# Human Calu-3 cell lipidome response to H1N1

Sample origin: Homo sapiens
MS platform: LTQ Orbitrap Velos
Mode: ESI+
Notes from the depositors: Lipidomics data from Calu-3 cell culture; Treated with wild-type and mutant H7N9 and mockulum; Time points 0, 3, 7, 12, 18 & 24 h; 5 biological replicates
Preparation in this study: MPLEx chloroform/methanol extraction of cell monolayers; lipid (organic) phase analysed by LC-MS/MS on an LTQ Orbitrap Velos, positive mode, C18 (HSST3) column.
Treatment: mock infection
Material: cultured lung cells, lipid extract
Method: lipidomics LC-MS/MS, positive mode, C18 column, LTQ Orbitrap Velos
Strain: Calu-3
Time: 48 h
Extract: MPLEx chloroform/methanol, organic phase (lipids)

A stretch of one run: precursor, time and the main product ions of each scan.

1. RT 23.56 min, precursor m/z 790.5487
m/z (Th) = 574.6003 605.6810 711.4094 734.9700 746.3280 755.7152 765.4696
Intensity = 19.0 100.0 43.7 30.4 14.4 18.5 11.7

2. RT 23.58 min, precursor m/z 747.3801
m/z (Th) = 184.1053 355.2999 448.2685 462.3690 463.4331 481.3789 509.2870 523.3133 536.4688 560.5294 591.3588 612.9777 648.6407 659.3621 662.4375 687.3788 692.4082 719.1626 721.1292 728.5139 730.6428
Intensity = 100.0 7.6 13.2 10.0 5.5 9.2 15.1 7.2 26.7 9.1 12.6 23.1 17.5 22.6 17.7 19.1 11.1 17.3 8.6 7.3 18.2

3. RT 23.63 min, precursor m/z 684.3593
m/z (Th) = 149.0424 184.0703 221.0813 223.0614 225.0393 239.0902 281.0478 285.0072 299.0578 317.1089 341.0127 355.0652 359.0230 415.0350 429.0818 469.0949 474.9924 522.2609 525.1509 526.1693 527.1734 569.3943 581.2205 582.2379 583.2395 638.2989 639.3018 654.3034
Intensity = 7.7 4.6 13.4 2.4 8.2 4.5 4.6 4.0 5.2 2.7 18.6 27.5 35.3 2.7 29.8 2.9 3.2 3.3 2.9 3.8 11.2 10.1 6.0 28.0 94.5 13.6 100.0 3.3

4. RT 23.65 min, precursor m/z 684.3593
m/z (Th) = 340.2148 397.3708 398.4484 422.1405 429.2115 430.2537 445.3612 460.0886 462.0984 525.5574 583.2933 586.4196 626.5012 638.3182 639.3871 640.1970 641.5284 648.5687 649.4911 657.5255 665.6851 666.5013 667.2295 669.3276
Intensity = 2.1 3.6 1.9 1.2 13.9 4.6 1.5 1.5 2.2 1.1 3.2 1.7 1.3 13.8 100.0 2.7 2.7 1.1 1.4 2.8 1.3 5.3 1.8 1.0

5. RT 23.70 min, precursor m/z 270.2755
m/z (Th) = 158.1517 229.9201 270.2755
Intensity = 23.4 1.3 100.0

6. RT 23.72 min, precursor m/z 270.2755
m/z (Th) = 121.0971 158.1485 159.1389 183.9026 213.2042 243.0517 253.1773
Intensity = 16.2 100.0 29.1 4.2 5.8 4.0 33.2

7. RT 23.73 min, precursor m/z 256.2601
m/z (Th) = 88.1102 142.1794 178.0092 210.2120 214.0170 238.2692
Intensity = 73.4 25.2 31.4 20.0 36.9 100.0

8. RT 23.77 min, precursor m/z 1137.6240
m/z (Th) = 441.4657 501.2215 545.0681 659.4149 664.2997 782.5415 784.6989 889.9310 1005.8405 1021.7009 1085.4038 1094.0265 1119.5800
Intensity = 20.3 73.6 10.9 65.7 33.5 15.4 17.3 58.0 32.5 42.3 93.7 21.4 100.0

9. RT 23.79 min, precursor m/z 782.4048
m/z (Th) = 184.0823 292.1318 300.2561 410.2891 475.5251 500.2439 501.5289 531.4288 532.3384 562.1282 564.4065 590.4246 599.5416 600.2326 641.5397 648.1761 662.3186 683.0310 691.1208 697.2197 723.5353 724.5328 725.9276 736.8395 738.3484 754.7347 764.7041 765.6278
Intensity = 7.0 3.1 3.6 4.9 3.3 3.0 4.4 5.2 8.4 3.2 3.4 5.5 22.0 5.5 4.5 7.6 4.3 3.5 4.8 3.3 100.0 7.8 3.7 3.6 4.7 3.3 13.1 4.7

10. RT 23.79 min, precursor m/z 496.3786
m/z (Th) = 97.1002 104.1057 111.1152 117.0894 124.9982 133.0841 151.0942 177.1096 184.0706 195.1208 239.1454 240.0959 283.1712 285.2743 336.0185 364.0138 435.2174 479.3899
Intensity = 1.7 100.0 1.0 1.6 3.1 37.4 1.1 10.2 23.7 2.0 2.1 1.1 6.9 1.1 1.1 3.1 1.4 1.3

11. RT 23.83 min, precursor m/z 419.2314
m/z (Th) = 117.0131 166.9885 181.0503 193.0262 219.0519 221.0347 245.0811 275.1096 293.1010 297.0776 323.1180 341.2285 401.2256
Intensity = 21.4 1.2 2.6 16.6 5.3 42.9 1.0 2.1 1.2 100.0 2.7 1.9 3.8

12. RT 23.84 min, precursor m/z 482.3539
m/z (Th) = 104.1057 124.9983 184.0707 341.3007 482.3532
Intensity = 100.0 3.7 18.3 4.7 40.6

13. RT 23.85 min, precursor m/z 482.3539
m/z (Th) = 169.1353 198.1199 227.1490 232.0960 240.2420 283.1982 320.0357 341.3407 373.2323 396.9908 399.2731 405.3124 421.2007 422.1926 423.3638 424.8207 438.1632 440.1310 445.7183 447.4424 450.1613 451.3462 454.1539 464.4374 465.4234 472.7747 473.6828 474.4478
Intensity = 2.8 2.7 4.6 2.7 9.4 11.2 5.5 100.0 2.6 5.2 2.6 3.9 6.1 7.7 7.7 3.0 3.4 3.5 3.8 3.1 2.8 4.0 3.4 52.4 59.9 4.0 4.6 7.4

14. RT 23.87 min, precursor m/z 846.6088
m/z (Th) = 415.2799 564.1361 568.4291 605.5773 639.7169 659.6522 660.6587 661.6469 662.6171 663.5156 679.7622 685.5706 688.5359 692.5015 726.9692 728.6085 732.2671 733.4635 744.4307 748.8159 759.0195 759.6234 761.4380 788.1188 789.1772 790.6289 828.4984 829.5245
Intensity = 1.5 6.3 1.5 3.3 2.9 2.1 1.9 100.0 3.6 1.6 1.7 1.6 1.5 2.1 1.7 1.5 1.7 1.7 2.0 5.5 3.4 8.4 2.1 2.1 1.9 1.5 9.8 10.3

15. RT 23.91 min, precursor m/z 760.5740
m/z (Th) = 183.9786 184.9541 281.0789 282.0632 283.1768 429.1443 431.1854 496.4386 504.2566 505.0850 505.9243 547.3511 561.5338 575.5055 605.4486 606.5896 619.7767 674.5027 675.2853 676.2225 677.4113 701.3770 702.4513 715.3972 717.7491 728.5513 742.6593 743.5919
Intensity = 100.0 2.4 5.2 2.8 2.5 2.3 1.9 2.2 3.3 4.7 2.4 5.3 2.8 12.7 2.6 5.5 2.3 1.7 5.5 2.5 2.3 4.4 1.7 1.7 2.5 1.8 6.2 13.0

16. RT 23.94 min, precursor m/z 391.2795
m/z (Th) = 113.0674 148.9721 167.0074 250.9733 261.1341 279.1011 331.1549 373.3411 374.4103
Intensity = 11.3 34.5 7.8 100.0 6.6 41.4 1.1 4.9 1.3

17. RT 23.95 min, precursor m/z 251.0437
m/z (Th) = 95.1069 99.1064 117.1255 123.1283 127.0484 129.1668 135.1176 149.1155 151.1757 153.1014 155.0878 175.1095 179.1632 181.1777 182.0868 191.1296 193.2300 194.2053 195.1376 205.2341 207.2251 209.2250 215.2354 221.1042 223.1684 233.1811 234.0868 236.1870
Intensity = 2.5 1.4 15.0 6.0 2.7 2.0 4.0 3.4 6.3 1.7 2.4 34.6 2.2 5.5 2.2 11.8 9.1 8.5 3.2 8.1 4.0 8.0 9.1 2.3 3.3 100.0 2.9 2.7

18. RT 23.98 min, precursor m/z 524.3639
m/z (Th) = 104.1057 124.9981 184.0707 258.1065 341.3004 506.3536 524.3636
Intensity = 38.9 1.3 100.0 1.9 2.5 8.3 17.7

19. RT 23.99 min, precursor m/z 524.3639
m/z (Th) = 184.0120 317.2733 469.1064 506.3706 507.5165 524.3610
Intensity = 27.6 2.0 17.2 100.0 1.4 1.5

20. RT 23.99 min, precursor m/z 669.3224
m/z (Th) = 147.1148 175.0128 181.0234 189.0282 189.1614 227.0434 231.0745 239.0429 241.0589 245.0902 257.0535 283.1054 295.1057 297.1205 313.1154 327.1301 339.1667 353.1827 369.1773 383.1927 501.1362 557.1976 613.2591 669.3208
Intensity = 4.1 4.2 61.2 11.1 1.4 11.7 1.9 3.3 4.5 13.5 4.9 19.4 1.5 2.7 52.6 2.3 1.6 2.5 100.0 2.6 5.0 33.3 24.3 4.1

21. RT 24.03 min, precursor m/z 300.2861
m/z (Th) = 135.1704 195.9424 201.1104 218.1329 235.1045 253.1005 257.2136 264.1924 265.3113 270.2834 276.2438 282.2950 283.2165
Intensity = 1.5 1.6 1.7 6.7 2.7 2.9 1.6 1.6 12.2 58.2 1.9 100.0 33.6

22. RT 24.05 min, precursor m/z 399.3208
m/z (Th) = 95.0844 97.0636 109.0634 109.0998 121.0996 123.0788 123.1152 127.1101 133.0993 135.1150 147.1147 149.1303 159.1147 161.1304 177.1249 189.1611 199.0700 203.1764 269.1861 271.2018 295.2380 299.2328 309.2746 310.2783 313.2485 363.2999 381.3099 399.3220
Intensity = 5.8 60.2 70.8 9.6 5.7 8.7 5.6 10.9 5.9 7.0 5.4 6.7 4.7 5.5 5.5 4.7 11.0 5.7 6.1 10.6 4.6 4.5 14.9 7.9 5.3 6.2 34.8 100.0

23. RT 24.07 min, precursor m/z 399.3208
m/z (Th) = 97.0826 109.0519 127.1432 177.1178 189.1608 199.0220 201.1346 203.1666 253.2108 255.1486 257.2369 269.1864 271.1809 273.1824 283.2812 285.2929 295.2660 297.2489 299.1448 301.3093 309.3279 310.2857 311.2869 313.3350 325.2534 341.3564 363.3682 381.3362
Intensity = 3.0 5.0 2.4 2.5 2.6 4.7 3.3 3.8 3.2 10.1 3.9 16.0 16.3 3.0 2.4 3.7 4.3 4.3 38.3 2.6 5.5 3.2 4.3 2.7 5.1 2.6 15.9 100.0

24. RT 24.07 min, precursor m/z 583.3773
m/z (Th) = 163.1094 199.1291 219.1711 240.0463 337.0190 338.0218 339.0249 393.0804 394.0846 395.0856 470.1137 471.1161 526.1758 527.1781
Intensity = 2.9 1.0 100.0 1.0 2.9 4.1 3.6 2.2 6.4 6.0 2.5 5.0 5.7 28.7

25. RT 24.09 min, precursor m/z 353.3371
m/z (Th) = 95.0843 97.0999 107.0841 109.0997 111.1153 121.0995 123.1152 125.0946 125.1307 127.1100 135.1149 137.1305 149.1303 151.1459 163.1459 165.1613 167.1402 177.1612 179.1765 191.1765 193.1920 205.1918 207.2072 219.2076 221.2229 233.2231 275.2692 317.3157
Intensity = 46.0 43.0 5.5 100.0 47.5 9.0 80.8 3.3 16.0 18.6 12.3 51.1 28.9 63.0 10.9 17.8 3.8 11.5 8.4 36.4 14.0 6.5 5.1 3.3 3.0 7.1 5.2 4.5

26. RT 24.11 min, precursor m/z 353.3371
m/z (Th) = 109.1466 111.0888 123.0933 125.1017 137.1425 139.1394 149.1071 151.0945 153.1973 165.0940 177.1340 179.1864 191.1125 193.1443 205.2100 207.2439 219.2010 225.2188 233.2428 261.2281 275.3397 278.2013 291.3149 293.3082 309.3418 317.3044 335.3405 336.3178
Intensity = 68.4 20.6 68.8 29.8 31.7 12.7 11.7 100.0 10.4 62.3 8.0 20.7 43.1 81.6 9.6 13.3 8.9 14.3 17.7 6.4 9.4 4.8 17.6 15.6 18.0 60.1 73.6 4.4

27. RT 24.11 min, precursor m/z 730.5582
m/z (Th) = 97.1000 99.1161 104.1056 111.1153 117.0895 125.1312 131.0684 133.0842 135.0992 161.1148 175.0931 177.1097 184.0706 191.1398 221.1353 260.1146 299.2916 329.9526 330.9564 339.2853 367.3152 389.0293 390.0291 392.2883 408.0352 480.9928 525.1613 627.2225
Intensity = 8.3 1.8 1.5 6.2 11.9 1.7 5.8 100.0 1.9 1.1 1.9 25.3 57.8 4.5 3.1 1.2 1.2 1.7 13.0 10.9 2.2 1.4 7.5 2.3 1.3 1.2 1.4 1.2

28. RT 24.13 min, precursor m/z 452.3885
m/z (Th) = 95.0846 109.1000 133.0842 151.0941 155.0080 177.1094 239.1459 258.2755 280.2961 298.3063 376.0573 378.2711 434.2975
Intensity = 1.6 1.1 14.9 1.1 3.1 1.7 2.6 8.1 100.0 32.2 1.7 7.8 8.0

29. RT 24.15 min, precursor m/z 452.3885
m/z (Th) = 258.2816 280.2933 298.3507 392.2451 434.3335 435.3833 436.2296 443.7805
Intensity = 3.5 1.8 19.2 1.7 57.0 100.0 1.3 2.3

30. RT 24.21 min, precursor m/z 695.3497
m/z (Th) = 184.0157 295.1485 349.9276 351.2253 439.1760 471.5742 507.5043 511.5344 564.3782 590.7460 592.5276 594.9567 610.3952 619.4631 621.7746 635.2825 636.3774 637.5118 638.1482 638.9914 651.1786 660.4641 663.5585 676.4383 677.4799 678.4794 686.0432 686.7516
Intensity = 12.7 8.5 13.3 8.9 7.6 7.8 9.7 8.5 10.3 9.6 10.7 10.7 20.5 7.9 22.9 100.0 15.8 17.4 9.4 8.6 12.7 9.2 10.7 9.2 24.7 45.7 30.1 8.7

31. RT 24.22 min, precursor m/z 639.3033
m/z (Th) = 337.0188 338.0221 339.0242 393.0803 394.0844 395.0859 470.1133 471.1157 525.1721 526.1754 527.1781 581.2350 582.2371 583.2399 639.3024
Intensity = 3.0 2.9 2.4 4.7 8.1 7.2 3.0 3.1 2.1 14.6 32.9 1.4 20.2 100.0 14.7

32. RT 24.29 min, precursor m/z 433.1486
m/z (Th) = 98.9829 100.9871 208.9500 210.9469 212.9438 244.9936 320.9146 321.0234 322.9112 377.0875 433.1479
Intensity = 100.0 1.2 26.4 37.3 4.1 3.5 7.5 2.1 5.5 5.8 24.9

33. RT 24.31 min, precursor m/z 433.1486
m/z (Th) = 208.8995 210.9193 212.9727 215.1232 245.0180 318.8654 320.0041 320.8994 321.9162 322.8944 323.9544 373.2162 377.0671 405.4373 415.2401
Intensity = 6.8 11.0 2.1 1.1 1.4 14.1 1.6 97.2 2.1 72.7 1.0 1.5 100.0 1.3 5.3

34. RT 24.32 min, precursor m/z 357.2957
m/z (Th) = 91.0531 92.0165 95.0844 97.0995 101.0584 103.0523 109.0998 111.1153 115.0374 117.0533 123.1155 167.0830 168.1999 191.0824 227.9218 239.2322 255.1339 257.2437 265.9387 267.9642 279.1332 287.0032 296.2906 301.1194 316.8538 326.8485 339.2609 357.2952
Intensity = 1.5 1.5 9.6 2.6 11.9 1.6 6.0 1.5 25.9 4.1 2.2 4.6 1.2 2.5 3.6 4.9 4.9 2.0 1.6 10.1 1.9 5.8 21.1 4.2 35.0 7.8 2.3 100.0

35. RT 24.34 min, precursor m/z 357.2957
m/z (Th) = 101.1365 113.1254 114.9383 117.0430 132.9771 181.0791 191.1140 195.2016 201.1076 203.1548 207.0966 209.1779 215.1994 223.1419 227.0410 245.0572 255.1207 267.0597 287.2958 296.3497 298.1187 301.1981 315.0166 321.3131 335.6894 339.2828 340.1114 357.2941
Intensity = 8.1 4.5 31.5 6.9 17.6 3.4 5.0 5.9 3.0 4.6 3.1 5.7 3.0 3.0 8.3 100.0 3.8 2.9 3.0 26.3 5.5 2.9 6.9 3.0 5.1 51.9 4.9 61.8

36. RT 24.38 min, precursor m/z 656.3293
m/z (Th) = 193.2367 212.9788 252.1239 383.2657 386.1831 387.3073 394.4044 400.2472 414.4055 427.3019 429.2384 448.6792 468.4952 469.4805 477.6593 552.2208 553.5679 568.4850 571.1797 595.7886 597.4459 600.2997 603.5559 613.5378 619.8635 628.9574 638.3917 639.3765
Intensity = 6.2 4.8 5.3 7.6 6.2 10.4 5.8 38.6 12.3 6.4 10.3 5.2 6.3 4.8 5.5 11.8 5.7 10.6 15.5 4.8 44.5 6.0 7.1 11.7 6.7 10.5 100.0 58.3

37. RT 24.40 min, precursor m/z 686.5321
m/z (Th) = 97.0999 99.1159 111.1154 117.0893 125.1304 127.1459 131.0682 133.0840 135.1001 149.0429 161.1159 177.1094 184.0701 221.0808 221.1333 225.0392 299.2899 328.9510 341.0132 343.0128 355.0678 356.0623 357.0639 358.9636 359.0237 360.0253 361.0209 431.0824
Intensity = 6.4 1.6 6.2 12.0 1.8 1.7 4.7 100.0 2.4 1.6 1.6 24.2 5.9 2.1 2.2 2.1 1.6 1.6 3.9 2.3 2.4 1.6 3.2 1.5 4.4 2.0 4.1 1.9

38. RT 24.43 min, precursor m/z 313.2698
m/z (Th) = 95.0844 97.1000 103.0740 109.0998 111.1154 117.0895 123.1152 125.1309 137.1306 151.1459 165.1612 221.2231 239.2334 257.2439 313.2694
Intensity = 10.9 4.1 1.7 7.6 1.3 0.7 4.9 0.8 2.2 0.7 0.5 0.9 4.2 12.3 100.0

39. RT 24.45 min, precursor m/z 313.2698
m/z (Th) = 81.0390 83.1065 85.1071 95.0742 109.0639 111.0292 123.0528 125.1374 137.1026 139.0813 151.1789 165.1119 183.0370 200.1115 201.1265 205.0724 211.2338 221.2117 234.0636 235.1323 239.1657 253.2372 257.1928 267.2844 271.1184 281.2406 295.2421 296.3023
Intensity = 11.4 10.4 6.7 15.1 18.6 4.8 11.9 3.6 11.4 2.5 10.1 5.5 6.2 1.9 4.8 8.4 1.8 11.7 2.7 2.8 70.1 9.6 100.0 5.0 2.9 16.1 25.2 2.2

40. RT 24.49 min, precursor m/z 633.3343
m/z (Th) = 135.1081 221.1189 257.0660 265.1577 293.2977 305.9190 355.1719 368.2306 387.3297 433.1836 476.5793 477.3224 499.3526 503.4745 544.5622 545.3589 546.2509 548.4001 553.0367 558.4239 559.6087 573.2413 574.4398 590.0822 597.3441 606.3616 615.3116 616.3588
Intensity = 33.8 24.2 20.6 41.2 21.7 23.4 24.0 19.1 20.1 24.4 24.0 18.9 20.5 35.8 20.7 36.7 29.6 24.3 25.3 34.6 61.3 92.6 24.0 19.9 40.5 21.1 100.0 76.7

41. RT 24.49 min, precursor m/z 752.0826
m/z (Th) = 110.9399 111.9013 115.0738 133.0839 135.0782 143.0681 146.9801 148.1463 171.0624 184.0701 203.8713 215.1234 265.1389 283.2580 321.7080 393.2224 410.9092 421.2121 466.2354 562.2424 570.8167 593.3232 639.2242 640.2289 647.0408 649.2589 653.4833 654.4846
Intensity = 6.4 7.0 54.6 14.0 9.7 100.0 8.0 5.6 21.3 57.3 5.6 6.8 6.6 17.0 5.7 9.6 5.9 19.2 7.6 69.9 5.7 30.2 9.9 10.3 7.9 5.6 19.2 8.1

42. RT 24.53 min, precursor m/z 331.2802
m/z (Th) = 146.9291 151.0577 161.0791 163.0033 169.0832 176.9776 189.0340 193.1518 201.1138 203.1282 205.0980 217.2444 231.0241 245.1644 253.0441 253.9251 255.1015 256.1190 270.0501 271.1636 273.1104 275.2365 285.2606 288.1909 289.7626 303.2152 313.2115 314.3617
Intensity = 1.9 3.6 4.0 1.9 2.3 2.5 2.8 10.5 2.2 2.5 3.0 2.9 2.6 1.7 20.0 2.1 10.6 1.6 3.2 6.0 5.3 2.2 1.8 2.1 2.8 1.8 100.0 7.6

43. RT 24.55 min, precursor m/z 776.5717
m/z (Th) = 184.0794 311.1842 368.2357 385.2269 392.2402 449.3145 462.3571 494.4056 540.4519 568.4746 574.5282 591.6134 597.1879 604.3890 635.4695 652.7095 678.7378 691.3837 712.5269 715.3119 718.3529 719.9640 726.4319 735.1949 740.6602 746.1586 758.5950 759.5907
Intensity = 31.9 10.3 5.7 5.5 6.4 5.6 8.3 7.2 8.6 11.0 10.8 100.0 6.2 10.0 7.8 13.9 14.8 5.2 7.3 8.8 10.4 8.4 8.7 8.2 15.6 11.2 55.5 28.2

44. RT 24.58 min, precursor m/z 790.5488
m/z (Th) = 184.0957 341.2118 352.7864 405.3707 446.1082 506.2909 534.3613 580.5844 591.3589 605.5580 606.5568 649.0451 660.6975 666.4730 685.3391 687.1658 692.8469 701.1947 703.5367 731.5334 732.5239 734.6027 744.2072 746.5992 747.4802 748.5198 772.5291 773.6189
Intensity = 4.2 2.6 1.8 2.2 2.4 2.2 3.3 2.4 5.2 100.0 5.6 2.1 2.6 1.6 1.7 1.8 2.2 5.4 2.3 3.9 3.8 1.8 6.9 2.6 1.5 1.8 17.6 6.8

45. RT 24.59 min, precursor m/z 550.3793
m/z (Th) = 104.1057 124.9981 184.0706 258.1064 367.3158 532.3684 550.3785
Intensity = 47.6 1.4 100.0 2.6 2.5 9.9 18.3

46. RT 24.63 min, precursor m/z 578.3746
m/z (Th) = 125.0598 183.9801 215.2081 239.1873 260.1364 265.2502 266.2631 267.1575 347.2214 360.1415 364.2620 393.4355 448.2863 518.3370 519.2996 520.4448 532.3737 543.4992 559.6700 560.3923 561.4462 569.7033
Intensity = 1.0 100.0 1.0 1.0 1.9 2.6 1.1 1.2 2.6 17.6 2.1 1.3 1.2 1.5 1.3 2.3 2.0 2.0 2.6 6.9 15.0 2.2

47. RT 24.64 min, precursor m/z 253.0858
m/z (Th) = 95.0843 108.9251 109.0998 116.9664 119.0848 121.0995 123.1151 126.9353 132.9613 133.0985 143.0839 147.1149 150.9536 157.0988 159.1146 168.9816 171.1147 185.1306 193.0001 195.0329 196.1657 197.1292 211.0266 211.1446 229.9205 235.1433 235.1634 239.9158
Intensity = 14.9 87.9 11.7 65.8 5.4 11.4 12.5 12.8 29.5 6.1 10.9 8.2 20.0 15.7 10.0 100.0 11.0 5.4 16.7 52.2 9.2 15.1 6.9 13.5 43.1 5.9 7.6 9.3

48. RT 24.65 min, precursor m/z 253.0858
m/z (Th) = 81.0089 109.1207 111.1426 112.9664 123.0511 137.0189 139.1015 141.0390 151.0257 153.1579 157.1389 161.1989 165.1802 174.9752 177.0306 193.0322 194.1348 194.9661 197.1371 199.0149 207.1373 210.9764 217.1497 224.0852 225.2690 233.0901 235.2120 236.1189
Intensity = 1.7 1.7 2.6 2.2 2.4 2.6 1.4 3.1 3.4 1.5 2.9 1.3 2.0 3.5 5.5 32.3 2.5 76.5 2.5 1.2 12.4 62.5 12.5 1.2 1.4 2.5 100.0 6.3

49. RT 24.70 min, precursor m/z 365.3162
m/z (Th) = 147.0963 159.1494 161.1344 173.1448 187.1098 189.1363 199.0917 201.1277 203.0848 213.1102 215.1051 217.1956 227.1163 229.1401 231.2044 239.2175 241.1723 253.1400 255.1558 257.2381 267.1993 269.2048 281.1928 283.2580 295.2661 309.2409 323.2224 347.2518
Intensity = 8.1 13.8 17.1 9.3 10.3 9.6 16.7 15.6 15.1 23.0 19.0 10.2 15.2 16.4 10.0 8.7 18.0 19.0 100.0 9.5 8.4 24.6 12.3 23.9 19.8 32.3 9.6 10.9

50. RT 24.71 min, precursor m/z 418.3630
m/z (Th) = 127.0432 133.0502 149.1139 161.2119 163.0646 199.1256 208.0882 215.1440 229.1429 231.1812 253.2054 255.1595 257.2576 271.3285 273.1778 283.2459 297.2519 299.3412 301.3330 329.0357 330.0924 355.3558 358.2330 360.2143 365.2693 383.2751 400.3483 401.3028
Intensity = 4.2 1.2 1.2 1.2 1.5 1.3 1.2 1.4 1.5 1.3 1.0 3.0 1.3 4.9 3.0 1.2 2.6 3.4 1.2 1.2 1.4 4.7 1.9 1.4 46.8 100.0 66.5 23.3

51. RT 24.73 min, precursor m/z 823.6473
m/z (Th) = 301.3453 325.3285 423.4014 471.7640 491.0695 511.4499 532.3748 535.9365 539.5614 564.5988 567.4639 616.5324 631.2383 651.7062 668.2677 729.5442 736.4209 737.6971 738.4314 749.4969 763.6465 764.6511 779.3868 780.5183 788.6603 796.9619 805.5679 806.9894
Intensity = 26.6 28.7 28.1 21.7 19.6 27.5 24.5 23.4 30.6 18.7 26.7 25.5 18.0 19.9 20.7 19.0 25.8 18.8 23.8 27.0 21.6 89.6 34.1 46.5 41.2 25.8 100.0 69.2
